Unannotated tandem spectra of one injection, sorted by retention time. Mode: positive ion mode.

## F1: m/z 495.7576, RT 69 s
- Intense: 127.086,155.081
- Moderate: 115.090,127.112,128.088,161.021,167.122,184.084,192.844,213.006,226.118,252.138,254.158,324.192,335.179,361.683,369.181,370.204,380.190,416.107,418.722,419.724,448.725,451.057,458.247,463.183,467.747,471.537

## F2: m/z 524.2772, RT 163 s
- Intense: 244.128,341.180
- Moderate: 85.053,101.073,115.086,129.067,141.066,147.073,149.967,151.045,181.094,186.091,195.112,200.251,212.134,213.120,227.105,253.142,271.150,272.152,297.161,341.130,342.188,379.241,386.707,408.157,447.123,459.259,473.768,476.480,487.761,496.727,497.714,505.244,509.693

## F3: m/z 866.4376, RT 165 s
- Intense: 460.261,512.201,514.782,557.297,580.261,588.305,593.732,612.803,748.361,759.356,866.432
- Moderate: 366.147,689.349,703.667,727.323,741.335,748.415,760.378,761.365,774.365,856.393,857.354

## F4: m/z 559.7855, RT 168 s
- Intense: 244.127
- Moderate: 126.060,127.085,155.079,169.103,182.094,209.113,221.917,226.122,227.105,238.111,245.132,260.254,266.111,275.130,283.177,296.178,323.173,327.666,335.175,337.150,340.198,354.188,408.186,412.191,415.207,449.256,451.231,455.255,468.189,473.746,505.240,506.798,527.276,548.518,557.282

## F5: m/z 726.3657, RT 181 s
- Intense: 203.102,616.820,625.325
- Moderate: 80.081,101.071,112.044,198.085,203.132,204.102,216.095,244.127,252.133,313.153,329.948,331.157,354.183,477.153,483.977,520.168,560.777,560.836,561.277,561.768,603.259,607.681,610.355,616.311,617.295,627.924,649.368,649.834,674.367,678.168,690.158,706.401,726.365

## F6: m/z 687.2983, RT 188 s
- Intense: 136.076,248.086,249.157,277.154,411.147
- Moderate: 113.990,114.124,119.045,126.052,127.088,132.850,133.059,142.128,155.083,195.117,198.968,230.078,231.758,233.089,250.161,251.107,252.115,261.095,278.154,279.097,299.139,352.159,371.191,392.170,393.138,395.197,412.145,440.214,555.245,576.656,687.299

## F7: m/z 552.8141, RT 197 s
- Intense: 279.132,281.175
- Moderate: 78.064,86.096,129.110,147.069,157.104,184.128,201.017,225.175,233.158,243.196,244.127,261.268,266.153,270.191,273.115,274.095,280.139,280.181,281.137,282.174,329.699,330.207,330.703,363.205,400.271,404.734,413.744,414.272,431.254,432.261,470.286,490.150,546.318,546.722

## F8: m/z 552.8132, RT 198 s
- Intense: 279.134
- Moderate: 184.129,219.154,242.195,270.191,279.168,280.133,281.175,329.702,330.193,464.302
- Faint: 140.079,142.066,147.071,163.828,179.131,180.998,182.077,234.164,236.849,252.137,266.141,277.933,281.131,281.227,282.183,298.946,331.705,357.213,363.198,378.730,389.236,397.107,529.316,544.269,544.302

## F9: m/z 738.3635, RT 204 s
- Intense: 211.143,310.212,423.296,738.366
- Moderate: 112.084,151.125,204.005,226.114,227.103,282.205,316.309,318.206,359.343,397.240,411.094,415.220,425.234,426.237,429.976,442.005,478.302,510.326,524.308,528.337,529.337,538.320,579.328,609.447,610.350,618.812,628.273,717.231,720.354,720.399,724.356,734.665

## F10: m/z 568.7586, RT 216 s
- Intense: 279.133
- Moderate: 115.088,116.084,127.086,135.001,155.080,164.924,173.124,175.041,178.060,197.108,226.122,256.962,259.152,279.180,280.140,281.134,323.137,334.662,336.155,337.156,346.386,359.936,365.144,374.204,394.072,416.197,439.218,450.230,458.659,464.033,492.305,521.266,526.030,546.249,556.232

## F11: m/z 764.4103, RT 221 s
- Intense: 764.417
- Moderate: 162.044,167.044,173.069,176.071,181.113,209.124,213.163,218.137,245.817,248.091,254.162,255.139,256.153,275.146,279.127,312.154,316.828,319.221,328.213,369.227,389.173,395.208,553.062,556.077,571.103,581.914,586.744,633.391,641.104,644.895,649.390,677.381,703.250,747.395,758.926

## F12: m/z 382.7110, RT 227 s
- Intense: 183.151,187.108
- Moderate: 44.983,99.090,114.094,121.064,123.061,142.085,166.054,184.151,188.108,189.102,209.104,211.139,211.174,212.142,214.159,224.114,229.145,232.129,237.072,238.961,246.138,259.030,262.149,264.773,281.167,282.184,283.127,295.146,307.116,310.211,316.188,332.200,356.177

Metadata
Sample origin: Homo sapiens
Acquired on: maXis
Material: sputum
Method: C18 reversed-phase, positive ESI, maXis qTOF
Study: Cross Sectional CF Sputum Samples
